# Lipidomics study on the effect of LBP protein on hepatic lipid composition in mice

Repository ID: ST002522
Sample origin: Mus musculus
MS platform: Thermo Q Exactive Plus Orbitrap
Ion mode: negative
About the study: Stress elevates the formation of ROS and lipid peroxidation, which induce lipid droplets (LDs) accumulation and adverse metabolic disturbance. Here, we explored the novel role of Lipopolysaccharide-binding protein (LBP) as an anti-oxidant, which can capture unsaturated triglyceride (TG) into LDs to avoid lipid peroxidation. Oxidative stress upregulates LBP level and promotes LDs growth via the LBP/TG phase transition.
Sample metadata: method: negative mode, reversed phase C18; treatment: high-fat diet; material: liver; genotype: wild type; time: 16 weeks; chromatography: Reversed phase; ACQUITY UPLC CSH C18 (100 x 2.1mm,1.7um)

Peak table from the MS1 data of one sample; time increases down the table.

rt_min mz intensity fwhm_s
0.85 779.202 7.3e5 5
0.87 255.820 3.9e6 4
0.87 607.122 1.4e6 6
0.90 701.187 7.8e6 6
0.90 881.249 3.2e6 6
0.90 1043.302 3.0e6 5
0.90 597.094 2.8e6 5
0.90 469.018 2.6e6 5
0.90 686.130 2.1e6 4
0.90 206.971 1.3e6 10
0.90 503.944 1.1e6 5
0.90 1045.301 9.9e5 5
0.90 688.128 8.0e5 5
0.92 539.134 5.5e7 7
0.92 628.172 3.5e7 5
0.92 711.215 6.2e6 9
0.92 790.224 4.7e6 5
0.92 665.210 4.5e6 9
0.92 719.197 4.1e6 4
0.92 467.104 3.4e6 4
0.92 337.075 2.3e6 7
0.92 587.156 1.9e6 4
0.92 613.067 1.1e6 5
0.92 300.037 9.3e5 7
0.92 360.069 8.5e5 4
0.92 453.012 7.8e5 7
0.93 377.083 2.3e8 7
0.93 466.120 8.3e7 6
0.93 549.163 3.8e7 10
0.93 245.041 1.1e7 7
0.93 303.919 1.0e7 5
0.93 339.895 5.8e6 5
0.93 283.066 5.6e6 8
0.93 305.916 5.4e6 5
0.93 228.049 2.1e6 7
0.93 791.141 1.6e6 4
0.93 702.104 1.6e6 5
0.93 376.099 1.2e6 5
0.93 425.127 1.1e6 9
0.93 482.097 1.0e6 5
0.93 286.058 9.8e5 9
0.93 524.078 8.2e5 7
0.93 217.081 7.7e5 7
0.93 465.100 6.1e5 5
0.95 215.031 1.1e8 6
0.95 279.037 7.6e7 5
0.95 267.071 5.8e7 6
0.95 226.994 1.9e7 4
0.95 256.057 1.0e7 6
0.95 503.158 9.0e6 10
0.95 228.991 6.8e6 4
0.95 303.048 4.4e6 5
0.95 271.002 2.8e6 8
0.95 501.947 1.9e6 5
0.95 247.057 1.7e6 6
0.95 217.046 1.6e6 5
0.95 305.045 1.4e6 4
0.95 540.052 1.2e6 5
0.95 263.075 1.2e6 8
0.95 609.186 1.1e6 8
0.95 623.096 8.3e5 8
0.95 282.082 6.2e5 8
0.95 443.138 5.2e5 11
0.96 514.281 2.7e7 8
0.96 243.060 2.4e7 8
0.96 368.074 1.2e7 4
0.96 617.151 2.4e6 10
0.96 404.101 2.3e6 3
0.96 392.085 1.8e6 5
0.96 275.052 1.8e6 5
0.96 429.123 1.6e6 11
0.96 242.078 1.4e6 10
0.96 301.544 1.3e6 10
0.96 269.041 1.3e6 4
0.96 305.010 1.3e6 4
0.96 493.139 1.1e6 5
0.96 549.189 6.9e5 8
0.96 268.068 6.7e5 9
0.96 771.237 6.0e5 5
0.98 367.102 4.4e7 6
0.98 341.106 1.5e7 10
0.98 366.106 1.2e7 4
0.98 304.068 5.8e6 5
0.98 221.065 4.9e6 10
0.98 498.286 4.8e6 10
0.98 455.099 4.1e6 8
0.98 218.101 3.1e6 6
0.98 286.976 2.8e6 8
0.98 293.047 2.8e6 6
0.98 289.066 2.8e6 8
0.98 308.096 2.4e6 4
0.98 208.984 1.8e6 4
0.98 383.117 1.7e6 11
0.98 302.099 1.3e6 11
0.98 487.175 1.3e6 5
0.98 470.148 1.3e6 6
0.98 281.086 1.1e6 10
0.98 550.081 9.9e5 6
0.98 582.269 4.9e5 6
1.01 387.112 2.4e7 10
1.01 471.072 5.7e6 8
1.01 277.071 4.5e6 7
1.01 211.080 3.8e6 9
1.01 298.112 3.4e6 5
1.01 633.125 2.9e6 10
1.01 225.060 1.6e6 11
1.01 335.059 1.1e6 6
1.01 214.047 1.1e6 8
1.01 256.044 1.1e6 5
1.01 795.177 9.6e5 4
1.01 344.133 9.5e5 5
1.01 276.075 9.3e5 6
1.01 327.091 7.9e5 8
1.01 461.044 7.8e5 10
1.02 269.086 9.2e7 7
1.02 431.137 2.0e7 7
1.02 333.091 6.6e6 7
1.02 310.112 4.6e6 7
1.02 263.039 2.2e6 7
1.02 236.019 1.5e6 7
1.02 299.096 1.3e6 6
1.02 351.032 1.2e6 8
1.02 283.101 1.1e6 6
1.02 323.096 1.0e6 5
1.02 271.101 9.4e5 8
1.02 219.013 8.7e5 5
1.02 515.098 7.9e5 13
1.02 284.097 5.8e5 6
1.02 555.033 5.0e5 10
1.02 499.125 4.5e5 8
1.02 239.127 4.5e5 22
1.04 593.190 1.2e6 7
1.04 251.993 1.0e6 9
1.08 201.036 6.1e6 13
1.08 242.174 1.1e6 9
1.15 217.010 2.5e6 16
1.26 293.174 1.2e6 12
1.26 265.146 8.4e5 12
1.40 619.285 5.7e6 12
1.46 544.265 1.2e6 16
1.53 507.269 6.2e5 14
1.55 612.327 7.0e6 13
1.55 621.296 4.6e5 21
1.57 218.980 7.5e5 51
1.62 592.262 4.4e5 12
1.64 588.327 1.4e7 10
1.64 524.275 8.0e6 12
1.64 656.314 8.7e5 13
1.66 538.311 1.3e6 12
1.68 500.275 1.3e7 12
1.68 564.327 1.1e7 13
1.68 362.235 5.2e5 11
1.70 571.285 1.5e6 12
1.70 568.263 1.1e6 13
1.70 632.314 8.3e5 15
1.73 450.259 4.5e5 12
1.75 509.285 1.1e6 12
1.77 476.275 2.4e6 14
1.77 483.270 9.3e5 11
1.77 597.301 7.8e5 12
1.77 388.250 5.0e5 11
1.84 590.343 1.6e6 14
1.86 316.737 9.3e5 12
2.04 584.354 8.2e5 12
2.04 738.272 6.2e5 14
2.04 744.289 5.0e5 14
2.07 608.315 4.7e6 14
2.07 1035.657 1.1e6 10
2.07 624.288 7.1e5 12
2.09 540.327 6.6e7 11
2.09 480.306 2.0e6 11
2.09 676.301 1.5e6 14
2.09 670.285 1.0e6 14
2.09 530.298 6.8e5 11
2.09 1103.645 4.5e5 10
2.09 592.289 4.5e5 12
2.13 206.971 1.7e6 18
2.13 235.924 7.4e5 5
2.13 686.256 4.6e5 11
2.16 566.343 9.4e6 15
2.18 452.275 1.5e7 12
2.18 520.262 1.3e6 11
2.20 634.330 7.9e5 14
2.27 599.317 2.2e7 11
2.27 478.290 9.6e6 12
2.29 667.304 1.5e6 11
2.29 546.278 1.2e6 12
2.29 735.291 4.7e5 13
2.38 524.296 1.0e6 16
2.43 554.343 5.9e5 12
2.65 694.426 5.3e5 15
2.79 579.300 5.0e5 10
2.81 497.393 6.1e5 11
2.88 802.556 4.7e5 5
2.93 568.358 2.6e7 11
2.93 508.337 7.0e5 11
2.95 636.346 2.4e6 11
2.95 704.333 9.7e5 11
2.95 698.316 5.4e5 11
2.97 256.953 7.4e5 91
